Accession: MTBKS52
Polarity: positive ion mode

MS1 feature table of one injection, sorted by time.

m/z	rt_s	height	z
166.061	104	3.4e1	-
143.962	104	1.4e1	-
147.044	104	1.0e1	-
279.928	104	2.0e0	-
154.980	105	3.0e0	-
172.064	105	6.1e0	-
169.016	105	5.1e0	-
139.990	106	6.1e0	-
337.092	106	5.7e0	-
539.156	106	4.1e0	-
127.043	107	7.1e0	-
118.946	107	5.1e0	-
108.962	107	2.0e0	-
143.969	107	1.5e1	-
139.017	108	6.1e0	-
143.037	108	4.8e0	-
644.168	108	1.6e1	-
102.092	108	6.1e0	-
439.092	109	4.1e0	-
556.152	109	3.0e0	-
538.132	109	1.8e1	-
323.591	109	8.1e0	-
667.105	110	2.0e0	-
158.012	110	1.1e1	-
205.035	111	1.9e1	-
344.105	111	4.1e0	-
230.159	111	7.1e0	-
166.064	113	3.8e1	-
666.087	113	3.7e1	1
485.127	113	3.1e1	-
298.573	113	3.0e1	-
275.571	113	2.9e1	-
356.079	113	1.4e1	-
199.950	113	1.2e1	-
124.046	113	7.1e0	-
119.054	113	2.4e1	-
535.187	113	5.1e0	-
361.018	114	1.5e1	-
328.155	114	1.1e1	-
229.157	114	2.7e1	-
275.024	114	1.5e1	-
227.141	115	3.0e0	-
158.004	115	1.0e1	-
169.016	116	3.7e1	-
130.009	116	4.1e0	-
128.955	116	2.8e1	-
229.163	116	2.7e1	-
205.039	116	2.5e1	-
141.013	117	4.1e0	-
112.959	117	5.1e0	-
102.096	118	8.1e0	-
104.111	118	7.1e0	-
260.165	118	2.6e1	-
139.027	118	4.1e0	-
137.067	119	1.8e1	-
114.979	119	1.2e1	-
107.074	119	2.0e0	-
145.941	120	1.3e1	-
157.036	120	3.0e0	-
158.009	120	9.1e0	-
142.963	120	7.1e0	-
115.963	120	5.7e0	-
102.130	120	4.1e0	-
111.024	121	1.0e1	-
147.050	121	4.1e0	-
116.073	122	2.4e1	-
117.944	122	7.7e0	-
284.109	123	3.5e1	-
133.110	123	3.4e1	-
157.036	123	3.0e0	-
149.950	123	4.1e0	-
338.111	123	2.0e0	-
101.017	124	6.1e0	-
218.961	124	3.0e0	-
186.963	125	1.7e1	-
143.961	125	1.3e1	-
202.954	125	6.1e0	-
195.927	125	3.0e0	-
114.975	126	1.1e1	-
169.976	126	3.0e0	-
129.960	126	3.0e0	-
159.968	127	1.0e1	-
130.969	127	3.3e1	-
145.929	127	9.6e0	-
136.067	127	5.1e0	-
153.019	128	8.5e0	-
308.092	128	8.1e0	-
241.884	129	5.1e0	-
153.958	129	3.0e0	-
112.961	130	1.2e1	-
123.040	130	1.1e1	-
123.048	130	7.2e0	-
139.025	130	7.1e0	-
159.960	130	6.1e0	-
100.510	130	4.1e0	-
186.962	132	2.2e1	-
570.150	132	4.1e0	-
139.960	132	7.1e0	-
169.020	132	4.1e0	-
220.029	133	6.1e0	-
538.139	133	3.0e0	-
236.949	133	3.0e0	-
133.065	133	3.0e0	-
111.022	134	1.5e1	-
169.080	134	2.0e0	-
208.948	135	5.1e0	-
275.990	135	4.1e0	-
128.955	135	3.2e1	-
115.967	135	9.1e0	-
102.014	135	5.1e0	-
478.112	135	4.1e0	-
114.974	136	1.4e1	-
130.061	136	7.1e0	-
179.080	136	6.1e0	-
201.123	136	4.1e0	-
139.039	137	1.4e1	-
268.105	137	5.5e0	-
128.958	138	3.3e1	-
100.508	139	5.1e0	-
111.017	139	1.1e1	-
145.934	139	1.0e1	-
189.125	140	2.9e1	-
440.190	140	3.0e0	-
129.951	140	3.0e0	-
112.015	140	7.1e0	-
130.013	140	6.4e0	-
129.046	140	3.0e0	-
283.137	141	2.2e1	-
286.135	142	4.1e0	-
128.953	142	2.9e1	-
111.023	142	1.2e1	-
271.088	142	7.1e0	-
102.129	143	4.1e0	-
186.965	144	2.1e1	-
139.022	144	7.4e0	-
139.991	145	4.1e0	-
121.088	146	8.1e0	-
145.938	147	1.3e1	-
113.014	147	3.0e0	-
155.003	147	9.7e0	-
100.512	147	8.1e0	-
112.965	147	7.1e0	-
138.059	148	1.1e1	-
108.963	148	4.1e0	-
182.985	149	1.0e1	-
100.507	149	8.1e0	-
111.521	149	4.1e0	-
130.968	149	4.0e1	-
434.164	150	2.1e1	-
116.073	150	1.0e1	-
171.028	150	9.1e0	-
154.996	151	8.7e0	-
189.961	151	2.1e1	-
185.987	152	5.1e0	-
120.596	153	3.0e0	-
452.177	153	2.4e1	-
103.059	153	2.1e1	-
114.973	153	1.0e1	-
143.962	153	6.1e0	-
141.965	154	3.8e1	-
130.010	154	3.0e0	-
128.956	155	3.4e1	-
137.963	155	2.0e0	-
137.062	155	3.5e1	-
156.972	155	8.1e0	-
338.108	156	3.5e1	-
344.096	156	1.7e1	-
100.078	156	4.1e0	-
447.218	156	4.1e0	-
129.954	156	3.0e0	-
117.936	157	5.1e0	-
143.965	157	4.6e0	-
375.211	157	4.1e0	-
190.936	157	2.0e0	-
110.022	158	8.1e0	-
112.021	158	1.1e1	-
102.088	158	4.4e0	-
370.005	159	3.5e1	-
186.962	159	2.2e1	-
111.021	159	1.6e1	-
172.067	160	3.0e0	-
102.018	160	9.4e0	-
100.513	161	7.2e0	-
143.955	161	7.1e0	-
138.979	162	5.3e0	-
184.102	162	5.2e0	-
241.869	162	3.0e0	-
145.933	163	1.6e1	-
158.086	163	4.1e0	-
128.957	164	2.9e1	-
111.989	164	9.1e0	-
115.967	164	7.1e0	-
130.969	164	3.9e1	-
286.188	164	5.1e0	-
180.069	166	3.0e0	-
153.951	166	3.0e0	-
331.003	167	2.4e1	-
243.141	167	9.4e0	-
114.968	168	1.3e1	-
142.974	168	3.1e0	-
116.086	168	2.0e0	-
111.992	169	8.1e0	-
110.021	170	9.1e0	-
114.976	170	8.8e0	-
128.955	170	3.3e1	-
254.095	170	1.1e1	-
159.965	170	1.0e1	-
112.019	171	7.1e0	-
132.099	171	6.8e0	-
210.953	172	3.0e0	-
599.211	173	5.1e0	-
111.981	174	1.2e1	-
102.012	174	8.1e0	-
115.968	174	9.1e0	-
112.954	174	7.1e0	-
114.973	175	9.8e0	-
342.218	176	2.4e1	-
335.125	176	1.7e1	-
135.109	176	2.4e1	-
243.140	176	1.7e1	-
236.950	177	7.1e0	-
109.033	177	3.0e0	-
124.960	177	6.1e0	-
155.010	178	6.3e0	-
332.225	178	1.0e1	-
112.018	178	8.1e0	-
158.003	179	1.5e1	-
117.935	180	6.1e0	-
137.961	180	3.0e0	-
146.066	181	1.0e1	-
450.168	181	8.1e0	-
126.958	182	5.2e0	-
208.947	182	4.1e0	-
158.007	182	2.2e1	-
239.149	183	1.0e1	-
112.020	183	8.1e0	-
143.044	184	3.0e0	-
206.051	184	1.1e1	-
115.968	184	9.9e0	-
145.937	185	1.3e1	-
124.962	185	3.0e0	-
142.961	185	3.0e0	-
145.977	185	3.0e0	-
253.126	185	2.1e1	-
130.007	186	5.1e0	-
757.186	187	3.9e1	-
116.074	187	8.1e0	-
140.997	187	3.0e0	-
186.963	187	3.0e1	-
151.079	187	2.0e0	-
128.955	188	3.8e1	-
112.964	188	9.3e0	-
379.143	188	1.0e1	-
320.177	188	4.1e0	-
106.995	188	2.0e0	-
229.158	189	2.8e1	-
102.016	189	8.1e0	-
140.997	189	3.0e0	-
130.011	189	6.1e0	-
436.174	189	3.0e0	-
337.103	189	3.0e0	-
145.929	190	6.6e0	-
130.069	191	1.1e1	-
100.514	191	5.1e0	-
115.978	192	6.1e0	-
129.969	192	2.0e0	-
110.015	193	7.1e0	-
117.960	193	6.3e0	-
116.973	193	5.1e0	-
376.158	193	3.0e0	-
102.091	194	7.1e0	-
142.969	194	5.1e0	-
171.991	195	5.1e0	-
116.073	195	4.1e0	-
151.044	196	6.1e0	-
727.219	196	2.7e1	-
145.934	196	1.4e1	-
115.970	196	9.1e0	-
111.022	197	2.7e1	-
169.979	197	7.1e0	-
112.967	198	1.1e1	-
158.004	198	1.6e1	-
112.015	198	1.2e1	-
205.099	198	6.1e0	-
611.309	198	4.1e0	-
101.094	198	2.0e0	-
156.968	199	8.1e0	-
171.150	199	5.1e0	-
101.506	199	3.0e0	-
186.964	200	2.6e1	-
131.049	200	2.0e0	-
499.257	200	2.0e0	-
139.983	200	6.9e0	-
232.179	200	6.0e0	-
227.176	201	1.5e1	-
729.243	201	2.0e0	-
599.169	202	3.3e1	-
581.170	202	2.6e1	-
158.009	202	1.7e1	-
145.930	202	1.0e1	-
190.057	202	4.1e0	-
389.241	203	9.1e0	-
102.098	203	6.8e0	-
601.173	203	5.8e0	-
111.020	204	2.4e1	-
102.015	204	7.5e0	-
100.010	204	3.0e0	-
154.994	205	1.6e1	-
100.511	205	6.1e0	-
113.965	205	3.7e1	-
169.984	205	1.0e1	-
117.935	207	6.1e0	-
116.069	208	5.1e0	-
130.010	209	1.0e1	-
102.509	210	3.0e0	-
101.011	210	3.0e0	-
130.049	210	3.0e0	-
416.235	210	4.1e0	-
113.012	211	3.0e0	-
538.185	211	2.0e0	-
186.961	211	2.3e1	-
489.271	211	5.1e0	-
149.958	211	4.1e0	-
113.072	211	2.0e0	-
130.168	212	4.1e0	-
128.033	212	3.0e0	-
158.002	213	1.4e1	-
313.929	213	4.1e0	-
163.106	213	8.8e0	-
440.200	213	7.1e0	-
439.207	214	2.2e1	-
111.978	215	1.0e1	-
102.018	215	9.3e0	-
139.990	215	6.1e0	-
110.022	216	1.3e1	-
115.967	216	7.1e0	-
603.148	216	2.3e1	-
141.961	217	3.2e1	-
272.517	217	3.0e0	-
102.092	217	7.8e0	-
440.176	218	1.2e1	-
130.158	218	1.1e1	-
156.977	218	7.1e0	-
110.519	218	3.0e0	-
112.020	219	1.2e1	-
316.231	221	3.0e0	-
743.217	223	3.9e1	-
111.982	223	1.2e1	-
114.978	223	1.2e1	-
745.243	223	7.1e0	-
153.958	223	2.0e0	-
141.964	223	3.8e1	-
102.025	223	5.1e0	-
117.963	223	4.1e0	-
114.972	224	1.2e1	-
112.016	224	1.2e1	-
169.983	225	9.5e0	-
149.025	225	3.0e0	-
171.994	225	6.1e0	-
307.184	226	6.1e0	-
149.961	226	3.0e0	-
318.041	227	2.5e1	-
926.132	227	7.1e0	-
338.560	227	3.0e1	-
582.677	227	2.8e1	-
924.155	227	1.6e1	-
1199.274	227	1.5e1	-
1794.387	228	2.9e1	-
582.549	228	2.5e1	-
683.094	228	1.9e1	-
1773.427	228	1.3e1	-
619.115	228	1.5e1	-
407.175	228	1.3e1	-
139.022	228	6.1e0	-
925.156	229	2.0e1	-
1213.239	229	1.5e1	-
678.089	229	8.5e0	-
154.991	229	7.7e0	-
159.968	229	6.1e0	-
727.208	229	2.0e1	-
110.024	229	1.0e1	-
115.964	229	1.0e1	-
112.019	230	1.1e1	-
114.969	230	1.0e1	-
117.958	230	3.0e0	-
906.219	231	6.1e0	-
583.386	231	2.6e1	-
586.156	232	8.1e0	-
461.103	232	6.1e0	-
548.156	233	2.3e1	-
341.148	233	2.2e1	-
461.103	233	6.1e0	-
111.022	234	2.9e1	-
110.022	234	8.2e0	-
169.978	234	9.1e0	-
442.140	235	2.1e1	-
634.158	235	1.1e1	-
625.163	235	1.0e1	-
616.058	235	9.2e0	-
1275.242	235	3.9e1	-
